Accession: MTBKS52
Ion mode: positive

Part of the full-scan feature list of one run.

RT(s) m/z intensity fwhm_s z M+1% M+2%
940 800.452 3.8e1 3 - - -
940 644.552 3.4e1 6 - - -
940 661.386 2.6e1 4 - - -
940 334.296 2.3e1 2 - - -
940 547.456 2.0e1 4 - - -
940 691.395 1.7e1 3 - - -
940 629.543 1.6e1 5 - - -
940 827.416 1.5e1 5 - - -
940 497.454 1.3e1 5 - - -
941 592.540 6.9e1 6 - - -
941 562.488 5.6e1 11 1 47 -
941 618.372 4.7e1 4 - - -
941 588.508 4.2e1 7 - - -
941 586.501 3.4e1 6 - - -
941 603.504 2.4e1 6 - - -
941 550.493 6.4e1 10 - - -
941 580.539 6.1e1 11 - - -
941 594.550 6.0e1 9 1 61 -
941 522.453 3.5e1 5 - - -
941 731.378 3.5e1 2 - - -
941 652.616 3.2e1 4 - - -
941 666.618 2.9e1 2 - - -
941 686.603 2.7e1 5 - - -
941 569.539 2.2e1 6 - - -
942 510.467 5.3e1 20 - - -
942 704.645 2.6e1 10 - - -
942 100.962 1.6e1 11 - - -
942 593.536 4.2e1 4 - - -
942 522.463 4.2e1 8 - - -
942 646.578 4.1e1 6 - - -
942 605.536 3.9e1 7 - - -
942 512.486 3.8e1 3 - - -
942 676.624 3.7e1 5 1 58 -
942 573.360 2.8e1 3 - - -
942 482.445 2.7e1 5 - - -
942 556.540 2.1e1 4 - - -
942 718.635 1.9e1 3 - - -
943 406.308 5.7e1 5 - - -
943 536.480 5.4e1 18 - - -
943 633.557 2.7e1 5 - - -
